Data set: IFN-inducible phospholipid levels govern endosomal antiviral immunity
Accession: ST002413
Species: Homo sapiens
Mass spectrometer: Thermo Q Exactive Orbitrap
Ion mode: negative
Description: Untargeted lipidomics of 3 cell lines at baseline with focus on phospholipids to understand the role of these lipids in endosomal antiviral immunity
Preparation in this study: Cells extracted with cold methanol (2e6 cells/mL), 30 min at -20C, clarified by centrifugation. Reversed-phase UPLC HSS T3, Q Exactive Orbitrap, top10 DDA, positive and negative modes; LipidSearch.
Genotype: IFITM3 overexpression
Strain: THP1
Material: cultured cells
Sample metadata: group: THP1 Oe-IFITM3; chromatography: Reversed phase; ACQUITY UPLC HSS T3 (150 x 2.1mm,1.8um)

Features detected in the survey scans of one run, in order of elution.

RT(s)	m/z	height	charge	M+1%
102	255.0737	4.9e3	-	-
103	221.1301	6.6e3	-	-
103	226.1204	4.3e3	-	-
103	434.8662	5.9e3	-	-
103	168.9204	4.8e3	-	-
104	153.1029	3.6e4	-	-
104	336.8889	2.1e4	-	-
104	151.0396	1.5e4	-	-
104	394.8476	8.7e3	-	-
104	295.2655	5.0e3	-	-
104	283.1676	5.0e3	-	-
104	198.0783	4.8e3	-	-
104	576.8065	4.3e3	-	-
104	228.1247	4.1e3	-	-
104	612.1501	6.0e3	-	-
104	255.1612	4.1e3	-	-
104	201.9410	4.1e3	-	-
106	257.1768	1.6e4	-	-
106	447.1362	4.5e3	-	-
106	175.0876	4.2e3	-	-
107	329.1919	8.0e3	-	-
107	239.1297	5.0e3	-	-
107	342.9678	4.5e3	-	-
107	194.9378	4.5e3	-	-
107	205.0986	4.2e3	-	-
108	150.0668	4.8e4	-	-
109	209.1551	2.4e4	-	-
109	206.8511	1.2e4	-	-
109	179.8568	9.0e3	-	-
109	343.2143	8.3e3	-	-
109	204.9406	6.0e3	-	-
109	311.1368	4.4e3	-	-
110	253.1456	2.2e4	-	-
110	196.8951	1.6e4	-	-
110	593.1905	8.2e3	-	-
110	341.1104	5.4e3	-	-
110	239.0681	4.5e3	-	-
110	165.0190	4.4e3	-	-
110	380.1766	2.1e4	-	-
110	176.8589	1.7e4	-	-
110	193.0871	5.7e3	-	-
110	153.1029	3.4e4	1	10
111	150.0668	4.0e4	-	-
111	214.8468	8.1e3	-	-
111	168.1028	7.4e3	-	-
111	255.2477	5.8e3	-	-
112	427.0271	8.1e3	-	-
112	338.8372	4.4e3	-	-
112	199.1090	4.3e3	-	-
112	177.8599	2.6e4	-	-
112	208.8491	1.0e4	-	-
112	172.1422	5.5e3	-	-
112	328.9522	4.3e3	-	-
112	250.1459	4.1e3	-	-
113	248.1414	9.1e3	-	-
113	172.0978	7.9e3	-	-
113	281.2136	6.1e3	-	-
113	416.0239	5.8e3	-	-
113	269.1772	5.2e3	-	-
113	205.1600	5.0e3	-	-
113	171.0773	4.9e3	-	-
113	298.2482	4.9e3	-	-
113	214.1534	4.4e3	-	-
113	228.1249	4.3e3	-	-
113	242.1851	4.3e3	-	-
113	178.8842	7.0e3	-	-
113	211.8505	6.6e3	-	-
113	195.0777	4.5e3	-	-
113	195.1392	4.3e3	-	-
114	236.9490	5.5e3	-	-
114	447.1361	4.8e3	-	-
114	213.1249	4.3e3	-	-
114	180.1029	4.1e3	-	-
114	229.1816	4.7e3	-	-
114	197.0823	4.3e3	-	-
115	178.8589	2.8e4	-	-
115	182.8615	1.6e4	-	-
115	180.8558	1.1e4	-	-
115	295.9126	5.0e3	-	-
116	184.8587	6.2e3	-	-
116	281.1079	5.2e3	-	-
116	186.1217	4.5e3	-	-
116	179.8602	1.4e4	-	-
117	238.9821	8.0e3	-	-
117	194.9378	5.2e3	-	-
117	251.2026	5.0e3	-	-
117	157.0353	1.0e4	-	-
117	254.9598	7.7e3	-	-
117	222.8787	4.6e3	-	-
118	163.0874	1.5e4	-	-
118	230.1404	1.3e4	-	-
118	250.1570	6.7e3	-	-
118	209.0935	5.7e3	-	-
118	198.0781	4.3e3	-	-
118	182.8567	1.3e4	-	-
118	345.0007	4.5e3	-	-
119	180.8595	3.9e4	-	-
119	212.8500	2.0e4	-	-
119	169.0980	1.5e4	-	-
119	210.8492	1.4e4	-	-
